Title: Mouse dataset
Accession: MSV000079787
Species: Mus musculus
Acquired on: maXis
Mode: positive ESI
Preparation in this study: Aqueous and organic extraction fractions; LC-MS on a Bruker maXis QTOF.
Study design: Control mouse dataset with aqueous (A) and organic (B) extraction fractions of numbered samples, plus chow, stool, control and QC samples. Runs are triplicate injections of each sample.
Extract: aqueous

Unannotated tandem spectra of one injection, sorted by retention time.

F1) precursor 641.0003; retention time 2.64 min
# tall
602.021
# medium
165.060 178.134 217.101 245.124 247.927 306.988 331.955 332.837 333.113 359.243 363.734 371.975 385.183 442.062 501.977 523.590 538.042 539.996 547.407 571.250 582.025 582.089 588.976 603.024 617.288 623.285 637.966
# short
207.985 208.068 326.161 393.974 490.557 578.949 636.617

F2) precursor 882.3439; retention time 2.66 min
# tall
476.197 882.348
# medium
199.105 207.112 227.103 232.105 271.116 284.124 301.151 361.140 371.154 389.141 477.201 478.205 504.214 633.250 648.248 690.280 864.312
# short
150.050 228.117 351.835 372.157 379.146 407.154 439.129 456.163 524.300 536.022 544.201 568.708 591.228 630.230 639.477 777.305 791.159

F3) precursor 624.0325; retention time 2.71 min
# tall
622.028
# short
393.970 413.975 455.983 475.992 477.987 540.004 558.017 624.032

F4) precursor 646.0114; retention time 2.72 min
# tall
644.008
# medium
152.054
# short
121.135 147.043 201.942 222.913 229.908 241.080 245.110 249.049 250.089 276.159 334.866 357.913 358.858 359.247 359.681 384.847 386.223 406.086 418.492 424.059 446.773 472.932 478.196 488.870 495.094 502.004 511.263 542.914 550.209 552.008 578.987 585.085 608.272 640.262

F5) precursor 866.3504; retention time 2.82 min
# tall
460.203 866.347
# medium
185.093 199.108 207.110 227.101 320.127 342.120 355.163 356.160 407.155 442.182 456.164 527.191 615.234 632.237 633.259 691.260 761.299
# short
116.081 136.063 167.086 365.852 373.143 384.890 408.145 436.011 453.428 461.207 524.592 563.273 646.310 690.269 727.917 743.276 743.311

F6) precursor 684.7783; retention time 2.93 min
# tall
622.028
# medium
129.103 623.035
# short
131.016 148.058 174.055 178.129 183.150 240.095 266.163 288.921 302.140 303.134 369.427 402.073 402.720 405.230 419.229 463.972 482.243 482.274 485.175 512.672 524.163 527.632 540.010 570.670 571.559 597.035 598.719 602.031 648.740 649.277 658.146 669.736 670.905

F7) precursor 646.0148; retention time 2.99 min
# tall
644.004
# short
110.071 115.958 155.127 159.096 173.093 190.975 223.148 244.092 261.912 266.895 299.148 305.004 315.181 316.252 340.138 344.213 345.821 363.685 376.151 386.990 398.427 422.769 423.236 431.927 435.226 477.983 484.107 509.720 531.254 545.495 569.743 577.307 580.889 581.993 646.018

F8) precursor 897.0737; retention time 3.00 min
# tall
213.085
# medium
86.098 101.070 185.093 214.086 246.118 299.137 326.175 339.202 413.467 437.195 454.219 515.267 515.795 526.695 532.370 544.608 548.783 554.261 589.280 612.195 675.046 699.336 708.312 726.342 727.332 751.360 779.664 823.359 825.393 829.380 830.140 853.076 862.068 884.401 897.071

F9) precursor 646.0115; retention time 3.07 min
# tall
644.008
# short
129.098 131.085 175.119 196.128 228.111 237.150 248.955 266.135 282.145 288.137 295.001 299.103 304.987 357.213 386.837 410.844 411.248 414.986 421.800 440.498 444.115 448.112 449.394 466.114 474.301 493.559 494.979 498.274 510.714 531.709 547.561 592.260 592.691 612.333 622.006

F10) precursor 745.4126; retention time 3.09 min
# tall
745.415
# medium
259.091
# short
114.106 115.085 167.078 211.150 225.114 243.133 248.127 253.167 286.143 322.183 393.990 395.413 399.234 400.240 408.898 431.510 451.266 455.252 482.270 502.918 510.260 564.308 599.353 612.333 616.378 622.023 664.837 701.374 705.980 712.417 728.408 729.383 735.280 743.408

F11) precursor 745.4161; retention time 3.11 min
# tall
745.416
# medium
253.165 399.240 445.676 486.338 728.387
# short
136.070 187.081 189.087 211.163 226.118 288.120 293.935 321.188 382.217 387.955 397.244 429.899 431.142 468.248 471.310 472.711 486.271 490.737 492.962 513.078 513.173 517.591 532.778 537.825 539.756 549.351 591.553 604.807 609.785 691.370

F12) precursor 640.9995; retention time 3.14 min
# tall
602.021
# medium
115.088 130.096 136.066 223.098 250.911 259.085 278.978 279.104 315.142 317.996 318.166 353.992 393.980 411.397 437.013 452.225 479.978 508.216 517.994 518.029 531.686 532.296 543.670 544.352 556.961 565.632 566.466 582.024 582.142 583.011 602.397 603.037 622.029 630.765 637.970

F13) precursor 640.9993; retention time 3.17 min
# tall
602.018
# medium
127.049 171.074 203.064 207.071 290.920 294.154 352.022 371.964 403.695 405.701 408.235 452.288 499.376 511.780 514.806 541.880 582.164 590.227 639.314
# short
51.012 129.102 143.080 148.060 167.080 226.118 243.105 299.124 328.159 377.152 389.150 468.777 521.838 548.222 574.895 595.339

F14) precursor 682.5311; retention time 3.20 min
# tall
622.029
# medium
136.063 185.093 396.142 539.991 558.024 623.026
# short
133.061 141.100 157.100 166.084 196.066 205.116 214.091 242.113 306.023 326.147 352.165 385.164 394.227 435.903 443.171 458.826 477.993 485.676 506.792 525.167 536.819 540.003 550.532 585.826 605.497 634.838 649.978 669.312 680.808

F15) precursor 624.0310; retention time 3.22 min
# tall
622.029
# short
393.969 413.977 415.972 455.986 475.993 477.989 540.004 558.014 624.033

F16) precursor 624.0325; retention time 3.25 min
# tall
622.028
# short
393.970 455.985 475.992 477.988 540.005 558.015 624.032

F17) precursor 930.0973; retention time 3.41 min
# tall
205.117
# medium
185.090 206.124 213.086 326.171 454.231 913.382 930.092
# short
129.102 159.112 183.147 187.108 242.142 244.091 304.185 327.181 357.224 386.209 485.278 589.215 600.226 618.312 624.322 726.327 728.334 817.356 829.378 844.409 856.366 857.420 862.056 880.392 890.723 891.076 891.408 924.387

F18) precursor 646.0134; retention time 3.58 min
# tall
644.006
# medium
129.102 197.132
# short
102.058 116.074 159.088 175.061 224.112 228.171 231.156 292.133 328.173 335.405 341.185 351.119 352.104 377.179 388.196 390.191 430.217 438.012 439.263 459.156 489.773 505.506 524.305 544.510 558.903 566.253 585.239 590.300 590.822 597.274 597.721 630.795 633.703

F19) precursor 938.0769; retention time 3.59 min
# tall
173.130 185.091 205.120 213.086 219.134 413.171 528.191 884.884 938.078
# medium
129.103 214.092 243.107 244.097 259.095 266.160 284.126 298.181 326.171 343.190 444.180 454.241 529.203 656.254 683.297 723.306 727.287 746.840 812.351 820.355 821.354 827.363 836.355 879.903 884.380 885.394 913.407

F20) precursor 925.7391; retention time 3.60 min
# tall
205.119 454.229 528.192
# medium
159.112 187.106 200.100 206.055 213.088 240.132 244.097 284.122 304.189 326.167 339.201 373.126 455.233 513.190 514.228 531.205 545.210 638.711 656.247 710.281 727.287 740.188 815.362 815.849 816.419 829.018 829.372 862.379 871.384 879.876 880.385 921.995 922.987

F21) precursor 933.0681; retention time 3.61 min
# tall
205.118 528.189
# medium
118.082 159.113 187.107 196.063 206.124 213.086 244.091 284.124 304.184 326.169 454.227 545.225 656.262 727.280 829.340 879.877
# short
185.093 214.093 230.148 309.160 316.115 339.195 345.170 355.126 413.170 459.179 816.354 826.344 829.045 830.007 862.381 880.383 880.885 881.398

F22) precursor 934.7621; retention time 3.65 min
# tall
219.135
# medium
127.088 129.101 132.102 159.110 183.151 185.090 196.057 205.120 213.087 315.128 326.169 360.172 386.222 413.161 459.199 564.242 569.282 657.274 672.288 709.313 829.366
# short
211.147 356.113 387.159 454.228 622.037 655.301 678.295 727.339 755.810 765.415 834.418 863.679 879.909 891.392

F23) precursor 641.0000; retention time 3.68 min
# tall
602.022
# medium
98.055 110.068 125.995 129.103 165.055 187.068 244.128 264.126 265.175 387.182 453.089 582.011 591.369 601.282 603.035 621.582 622.027 638.909
# short
112.051 181.092 226.146 314.168 338.133 398.061 433.252 439.759 464.200 470.226 494.235 498.163 529.815 536.727 573.827 611.073 616.383

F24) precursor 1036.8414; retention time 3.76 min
# tall
316.115 387.150
# medium
227.065 245.077 288.117 388.149 1036.847
# short
129.102 215.100 217.078 244.093 246.077 262.101 317.119 333.130 358.182 369.142 413.268 458.237 468.222 486.224 502.169 690.276 702.293 744.570 752.525 761.362 877.661 929.972 949.458 968.830 992.811 1030.833 1031.205 1035.184

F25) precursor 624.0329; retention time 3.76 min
# tall
622.028
# short
393.969 413.977 415.970 455.986 475.992 477.988 540.005 558.015 624.030

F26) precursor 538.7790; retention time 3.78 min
# tall
129.104
# medium
110.070 120.083 130.113 147.113 197.128 201.088 209.088 213.090 215.136 216.132 226.119 243.132 244.129 254.163 344.124 355.157 415.153 475.320
# short
100.929 104.054 131.076 168.073 170.120 182.133 187.073 203.081 278.154 316.100 326.162 344.269 391.210 456.205 462.306 472.211 526.764

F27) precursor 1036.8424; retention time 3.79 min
# tall
316.116
# medium
129.101 150.061 227.061 228.062 245.077 317.111 330.126 387.152 388.150 413.271 486.234 496.312 601.272 622.027 652.294 944.111 1022.994 1036.836
# short
159.093 173.092 360.090 480.698 573.207 664.206 680.045 743.658 762.049 772.700 809.122 909.001 927.867 982.014 1013.918 1032.891 1035.075

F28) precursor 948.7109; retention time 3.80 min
# tall
316.113 387.150
# medium
227.065 245.076 288.119
# short
129.104 133.061 159.074 169.095 187.072 187.108 189.087 215.105 228.071 246.081 258.111 286.104 301.151 304.120 317.115 318.118 344.146 369.142 372.184 373.131 388.154 444.193 486.217 487.220 502.175 700.344 943.414 944.194 948.714

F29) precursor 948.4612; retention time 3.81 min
# tall
316.114 387.151
# medium
227.065 245.077 288.119 301.149 948.466
# short
129.101 133.060 141.099 143.116 144.066 187.072 199.071 215.103 217.083 228.069 240.134 246.077 258.108 289.123 302.157 317.117 341.145 369.136 373.131 388.156 389.159 486.218 487.216 502.177 520.184 601.257 700.333 707.407 943.423

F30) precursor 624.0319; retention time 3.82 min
# tall
622.029
# short
393.971 413.978 475.992 477.988 540.005 558.016 624.032
